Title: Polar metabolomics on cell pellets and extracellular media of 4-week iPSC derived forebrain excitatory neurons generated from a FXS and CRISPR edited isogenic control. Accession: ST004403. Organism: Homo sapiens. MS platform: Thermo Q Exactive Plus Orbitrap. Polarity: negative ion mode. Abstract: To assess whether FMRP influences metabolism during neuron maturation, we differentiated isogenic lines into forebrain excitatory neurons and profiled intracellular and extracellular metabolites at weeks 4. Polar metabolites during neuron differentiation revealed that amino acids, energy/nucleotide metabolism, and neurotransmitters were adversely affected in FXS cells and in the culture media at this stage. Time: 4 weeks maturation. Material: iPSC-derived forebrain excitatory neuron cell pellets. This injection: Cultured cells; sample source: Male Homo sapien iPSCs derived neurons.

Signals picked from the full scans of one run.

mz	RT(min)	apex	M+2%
168.041	5.21	1.8e5	-
258.100	5.21	1.8e5	-
179.093	5.21	1.7e5	-
206.068	5.21	1.7e5	-
264.101	5.21	1.7e5	-
139.014	5.21	1.7e5	-
227.068	5.21	1.7e5	-
139.061	5.21	1.7e5	-
216.052	5.21	1.7e5	-
188.046	5.21	1.7e5	-
259.095	5.21	1.6e5	-
296.127	5.21	1.6e5	-
176.093	5.21	1.6e5	-
170.071	5.21	1.6e5	-
174.041	5.21	1.6e5	-
226.110	5.21	1.6e5	-
96.032	5.21	1.6e5	-
197.058	5.21	1.6e5	-
195.067	5.21	1.6e5	-
181.051	5.21	1.6e5	-
239.069	5.21	1.6e5	-
214.109	5.21	1.6e5	-
126.019	5.21	1.5e5	-
208.062	5.21	1.5e5	-
178.073	5.21	1.5e5	-
254.105	5.21	1.5e5	-
242.068	5.21	1.5e5	-
151.070	5.21	1.5e5	-
234.100	5.21	1.5e5	-
181.072	5.21	1.5e5	-
231.100	5.21	1.5e5	-
241.121	5.21	1.5e5	-
180.041	5.21	1.4e5	-
85.003	5.21	1.4e5	-
168.077	5.21	1.4e5	-
221.068	5.21	1.4e5	-
215.057	5.21	1.4e5	-
231.088	5.21	1.4e5	-
271.095	5.21	1.4e5	-
174.030	5.21	1.4e5	-
229.073	5.21	1.4e5	-
271.132	5.21	1.4e5	-
294.111	5.21	1.4e5	-
238.085	5.21	1.3e5	-
308.127	5.21	1.3e5	-
129.029	5.21	1.3e5	-
120.032	5.21	1.3e5	-
201.041	5.21	1.3e5	-
233.068	5.21	1.3e5	-
278.116	5.21	1.3e5	-
165.066	5.21	1.3e5	-
226.084	5.21	1.3e5	-
265.085	5.21	1.3e5	-
164.057	5.21	1.3e5	-
167.045	5.21	1.3e5	-
244.120	5.21	1.3e5	-
192.041	5.21	1.2e5	-
127.014	5.21	1.2e5	-
268.096	5.21	1.2e5	-
279.100	5.21	1.2e5	-
103.029	5.21	1.2e5	-
280.096	5.21	1.2e5	-
85.039	5.21	1.1e5	-
222.063	5.21	1.1e5	-
238.074	5.21	1.1e5	-
260.115	5.21	1.1e5	-
236.094	5.21	1.1e5	-
256.084	5.21	1.1e5	-
256.095	5.21	1.1e5	-
215.105	5.21	1.1e5	-
283.095	5.21	1.0e5	-
126.066	5.21	1.0e5	-
224.058	5.21	1.0e5	-
217.109	5.21	1.0e5	-
154.025	5.21	1.0e5	-
263.105	5.21	1.0e5	-
99.055	5.21	1.0e5	-
250.085	5.21	1.0e5	-
284.127	5.21	1.0e5	-
84.044	5.21	1.0e5	-
235.083	5.21	9.8e4	-
265.121	5.21	9.5e4	-
233.104	5.21	9.4e4	-
254.116	5.21	9.3e4	-
228.052	5.21	9.2e4	-
276.100	5.21	9.2e4	-
169.061	5.21	9.1e4	-
197.046	5.21	9.0e4	-
292.132	5.21	9.0e4	-
270.100	5.21	8.9e4	-
252.090	5.21	8.6e4	-
245.116	5.21	8.5e4	-
254.080	5.21	8.4e4	-
293.127	5.21	8.1e4	-
269.079	5.21	8.1e4	-
298.106	5.21	8.1e4	-
291.111	5.21	8.0e4	-
272.116	5.21	8.0e4	-
275.090	5.21	8.0e4	-
262.095	5.21	8.0e4	-
322.069	5.23	5.3e5	3
281.051	5.23	3.0e5	-
218.054	5.23	1.7e5	-
215.009	5.26	1.0e5	-
299.066	5.28	1.2e5	-
259.068	5.31	1.9e5	-
456.154	5.31	1.7e5	-
102.055	5.31	1.2e5	-
110.071	5.33	5.0e5	-
197.069	5.33	1.8e5	-
757.254	5.33	1.0e5	-
283.095	5.33	8.0e4	-
121.028	5.35	4.4e5	-
212.075	5.35	1.0e5	-
735.271	5.38	1.2e5	-
213.186	5.38	1.1e5	-
154.061	5.40	5.6e5	-
117.019	5.40	3.7e5	-
237.101	5.40	3.5e5	-
152.082	5.40	3.1e5	-
128.071	5.40	1.0e5	-
140.071	5.40	1.0e5	-
170.996	5.40	9.9e4	-
393.153	5.40	2.0e5	-
513.147	5.40	1.4e5	-
158.126	5.42	8.1e4	-
436.166	5.43	3.1e5	-
94.003	5.45	4.8e5	-
76.003	5.45	3.8e5	-
155.009	5.45	3.7e5	-
104.024	5.45	2.9e5	-
76.987	5.45	2.7e5	-
237.115	5.45	2.0e5	-
267.074	5.45	1.5e5	-
139.014	5.45	1.2e5	-
237.079	5.45	7.0e5	-
237.103	5.45	5.5e5	-
212.094	5.47	7.2e5	-
228.089	5.47	7.1e5	-
114.018	5.47	6.9e5	-
155.035	5.47	6.8e5	-
161.082	5.47	6.6e5	-
120.019	5.47	6.4e5	-
123.019	5.47	6.4e5	-
119.060	5.47	6.3e5	-
135.030	5.47	6.3e5	-
147.030	5.47	6.2e5	-
191.057	5.47	6.1e5	-
200.057	5.47	6.0e5	-
178.061	5.47	6.0e5	-
159.030	5.47	5.9e5	-
138.030	5.47	5.8e5	-
174.078	5.47	5.8e5	-
203.093	5.47	5.8e5	-
188.057	5.47	5.7e5	-
211.073	5.47	5.7e5	-
151.050	5.47	5.6e5	-
139.050	5.47	5.6e5	-
204.089	5.47	5.5e5	-
142.040	5.47	5.5e5	-
160.062	5.47	5.5e5	-
166.061	5.47	5.5e5	-
158.035	5.47	5.4e5	-
169.051	5.47	5.4e5	-
205.073	5.47	5.4e5	-
158.071	5.47	4.9e5	-
135.067	5.47	4.9e5	-
176.046	5.47	4.9e5	-
165.077	5.47	4.8e5	-
115.029	5.47	4.8e5	-
164.082	5.47	4.8e5	-
185.046	5.47	4.8e5	-
179.057	5.47	4.8e5	-
235.076	5.47	4.8e5	63
191.093	5.47	4.7e5	-
188.093	5.47	4.7e5	-
255.100	5.47	4.6e5	-
229.084	5.47	4.6e5	-
239.105	5.47	4.5e5	-
162.078	5.47	4.4e5	-
243.100	5.47	4.4e5	-
135.019	5.47	4.4e5	-
110.043	5.47	4.3e5	-
182.046	5.47	4.3e5	-
143.035	5.47	4.2e5	-
176.082	5.47	4.2e5	-
230.104	5.47	4.1e5	-
199.062	5.47	4.1e5	-
140.045	5.47	3.9e5	-
149.035	5.47	3.8e5	-
199.073	5.47	3.7e5	-
269.116	5.47	3.7e5	-
203.057	5.47	3.6e5	-
180.077	5.47	3.6e5	-
176.057	5.47	3.6e5	-
241.084	5.47	3.6e5	-
232.084	5.47	3.5e5	-
170.046	5.47	3.5e5	-
226.073	5.47	3.5e5	-
218.068	5.47	3.5e5	-
162.030	5.47	3.5e5	-
224.094	5.47	3.5e5	-
223.074	5.47	3.4e5	-
177.041	5.47	3.4e5	-
227.105	5.47	3.4e5	-
197.082	5.47	3.4e5	-
251.105	5.47	3.4e5	-
172.051	5.47	3.4e5	-
252.100	5.47	3.3e5	-
242.105	5.47	3.3e5	-
218.104	5.47	3.2e5	-
217.073	5.47	3.2e5	-
213.078	5.47	3.2e5	-
190.062	5.47	3.2e5	-
115.014	5.47	3.2e5	-
98.035	5.47	3.2e5	-
151.062	5.47	3.1e5	-
117.045	5.47	3.1e5	-
212.057	5.47	3.1e5	-
144.019	5.47	3.1e5	-
187.073	5.47	3.0e5	-
137.046	5.47	2.9e5	-
207.088	5.47	2.9e5	-
253.085	5.47	2.8e5	-
230.068	5.47	2.8e5	-
189.041	5.47	2.8e5	-
244.084	5.47	2.7e5	-
222.078	5.47	2.6e5	-
215.094	5.47	2.6e5	-
201.089	5.47	2.5e5	-
266.116	5.47	2.5e5	-
246.100	5.47	2.5e5	-
155.045	5.47	2.5e5	-
257.115	5.47	2.4e5	-
106.036	5.47	2.4e5	-
267.100	5.47	2.4e5	-
231.100	5.47	2.3e5	-
219.088	5.47	2.3e5	-
146.046	5.47	2.3e5	-
108.032	5.47	2.3e5	-
187.098	5.47	2.2e5	-
226.110	5.47	2.2e5	-
258.100	5.47	2.2e5	-
100.998	5.47	2.2e5	-
153.030	5.47	2.2e5	-
126.030	5.47	2.1e5	-
264.100	5.47	2.1e5	-
197.058	5.47	2.1e5	-
282.111	5.47	2.1e5	-
226.084	5.47	2.1e5	-
100.003	5.47	2.1e5	-
94.040	5.47	2.0e5	-
174.041	5.47	2.0e5	-
192.077	5.47	2.0e5	-
273.111	5.47	2.0e5	-
278.116	5.47	2.0e5	-
217.084	5.47	2.0e5	-
181.051	5.47	2.0e5	-
227.068	5.47	2.0e5	-
259.095	5.47	2.0e5	-
215.068	5.47	1.9e5	-
271.095	5.47	1.9e5	-
216.052	5.47	1.9e5	-
214.109	5.47	1.9e5	-
109.003	5.47	1.9e5	-
178.073	5.47	1.9e5	-
153.066	5.47	1.9e5	-
220.084	5.47	1.9e5	-
285.111	5.47	1.9e5	-
239.068	5.47	1.9e5	-
141.030	5.47	1.8e5	-
195.067	5.47	1.8e5	-
96.044	5.47	1.8e5	-
170.072	5.47	1.8e5	-
182.056	5.47	1.8e5	-
240.099	5.47	1.8e5	-
97.003	5.47	1.8e5	-
168.041	5.47	1.8e5	-
249.089	5.47	1.8e5	-
281.116	5.47	1.7e5	-
254.105	5.47	1.7e5	-
294.111	5.47	1.7e5	-
180.041	5.47	1.7e5	-
251.070	5.47	1.7e5	-
129.045	5.47	1.7e5	-
149.082	5.47	1.6e5	-
103.029	5.47	1.6e5	-
206.068	5.47	1.6e5	-
296.127	5.47	1.6e5	-
263.105	5.47	1.6e5	-
257.079	5.47	1.5e5	-
201.041	5.47	1.5e5	-
253.121	5.47	1.5e5	-
242.069	5.47	1.5e5	-
245.116	5.47	1.4e5	-
256.120	5.47	1.4e5	-
229.073	5.47	1.4e5	-
252.089	5.47	1.4e5	-
254.116	5.47	1.4e5	-
179.093	5.47	1.4e5	-
248.079	5.47	1.4e5	-
84.019	5.47	1.4e5	-
164.057	5.47	1.4e5	-
231.088	5.47	1.4e5	-
235.084	5.47	1.4e5	-
167.045	5.47	1.4e5	-
194.056	5.47	1.3e5	-
280.132	5.47	1.3e5	-
168.077	5.47	1.3e5	-
221.068	5.47	1.3e5	-
265.084	5.47	1.3e5	-
241.121	5.47	1.3e5	-
250.085	5.47	1.3e5	-
306.111	5.47	1.3e5	-
290.116	5.47	1.3e5	-
238.074	5.47	1.3e5	-
138.019	5.47	1.2e5	-
270.111	5.47	1.2e5	-
234.100	5.47	1.2e5	-
139.061	5.47	1.2e5	-
269.080	5.47	1.2e5	-
207.052	5.47	1.2e5	-
112.003	5.47	1.2e5	-
293.127	5.47	1.2e5	-
276.101	5.47	1.1e5	-
297.111	5.47	1.1e5	-
245.079	5.47	1.1e5	-
181.072	5.47	1.1e5	-
283.132	5.47	9.7e4	-
309.122	5.47	9.0e4	-
266.080	5.47	9.0e4	-
259.074	5.49	6.4e5	-
244.120	5.49	1.1e5	-
126.055	5.49	1.0e5	-
324.122	5.50	8.8e4	-
126.904	5.52	1.2e5	-
212.074	5.52	1.2e5	-
275.048	5.52	8.6e4	-
238.089	5.54	6.6e5	-
79.955	5.54	4.9e5	-
237.107	5.54	3.6e5	-
237.068	5.54	3.3e5	-
237.118	5.54	2.5e5	-
237.206	5.54	1.5e5	-
79.953	5.54	1.4e5	-
436.179	5.54	1.4e5	-
148.043	5.57	3.8e5	-
129.038	5.57	3.1e5	-
299.092	5.57	1.4e5	-
237.211	5.57	1.5e5	-
137.103	5.59	4.5e5	-
131.083	5.59	1.6e5	-
106.043	5.59	8.3e4	-
427.103	5.59	1.5e5	-
181.051	5.61	1.1e5	-
158.081	5.61	1.1e5	-
131.060	5.61	1.0e5	-
458.201	5.64	1.4e5	-
106.980	5.64	1.3e5	-
195.067	5.64	1.0e5	-
419.043	5.64	1.2e5	-
117.020	5.66	4.6e5	-
217.073	5.66	1.8e5	-
128.071	5.66	1.8e5	-
137.071	5.66	1.6e5	-
164.065	5.66	1.4e5	-
186.067	5.66	1.2e5	-
214.109	5.66	1.2e5	-
192.089	5.66	1.2e5	-
197.057	5.66	1.2e5	-
199.098	5.66	1.1e5	-
231.088	5.66	1.1e5	-
163.070	5.66	1.0e5	-
216.052	5.66	9.9e4	-
163.050	5.66	8.5e4	-
308.127	5.66	8.2e4	-
429.119	5.68	4.8e5	-
79.955	5.68	1.9e5	-
126.019	5.68	1.6e5	-
299.066	5.68	1.0e5	-
237.104	5.71	1.9e5	-
448.180	5.71	1.9e5	-
150.039	5.71	9.7e4	-
676.179	5.71	1.4e5	-
463.164	5.73	3.4e5	-
489.035	5.73	3.0e5	18
154.057	5.73	2.3e5	-
144.029	5.73	1.7e5	-
135.011	5.73	1.1e5	-
107.037	5.76	1.6e5	-
116.049	5.76	1.6e5	-
429.154	5.76	1.4e5	-
142.065	5.78	8.3e4	-
116.034	5.80	6.9e5	-
225.064	5.80	4.2e5	-
124.990	5.80	2.4e5	-
377.048	5.80	1.4e5	-
84.044	5.80	1.4e5	-
265.057	5.80	1.2e5	-
322.009	5.80	9.0e4	-
